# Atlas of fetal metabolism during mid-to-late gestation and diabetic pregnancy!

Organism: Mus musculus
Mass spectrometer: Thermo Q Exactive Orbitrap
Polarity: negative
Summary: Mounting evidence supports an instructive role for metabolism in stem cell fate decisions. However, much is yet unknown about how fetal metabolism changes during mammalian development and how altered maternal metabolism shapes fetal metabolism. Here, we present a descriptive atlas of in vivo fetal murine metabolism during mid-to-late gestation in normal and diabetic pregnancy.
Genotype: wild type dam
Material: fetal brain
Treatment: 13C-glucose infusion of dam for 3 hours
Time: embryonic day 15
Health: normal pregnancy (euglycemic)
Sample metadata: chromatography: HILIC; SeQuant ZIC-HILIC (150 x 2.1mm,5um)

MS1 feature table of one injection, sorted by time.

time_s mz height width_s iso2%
611 329.027 2.0e4 14 -
611 94.955 1.9e4 90 -
611 356.386 1.7e4 17 -
614 731.102 1.8e5 21 10
614 655.109 8.1e4 21 -
614 353.004 7.9e4 21 -
614 298.023 7.6e4 24 -
614 254.981 7.5e4 24 -
614 313.004 6.5e4 37 -
614 649.094 6.4e4 21 -
614 306.067 5.9e4 17 -
614 753.082 4.8e4 21 -
614 293.534 3.3e4 17 -
614 829.078 3.3e4 17 -
614 822.232 2.6e4 17 -
614 747.069 2.5e4 17 -
614 671.077 2.3e4 14 -
614 807.098 2.3e4 14 -
614 259.013 2.0e4 17 -
614 769.050 2.0e4 17 -
614 70.348 2.0e4 14 -
614 96.994 1.8e4 88 -
614 182.980 1.8e4 130 -
614 677.090 1.7e4 14 -
614 610.056 1.3e4 14 -
618 262.953 1.3e5 14 -
618 204.998 1.1e5 27 -
618 210.971 7.2e4 17 -
618 200.985 5.7e4 24 -
618 304.078 5.2e4 17 -
618 248.023 4.9e4 27 -
618 340.930 3.7e4 14 -
618 610.112 3.3e4 14 -
618 851.057 1.8e4 17 -
618 312.007 1.8e4 31 -
618 364.984 1.6e4 21 -
618 287.953 1.6e4 17 -
618 356.897 1.5e4 24 -
618 204.032 1.5e4 14 -
618 312.892 1.5e4 44 -
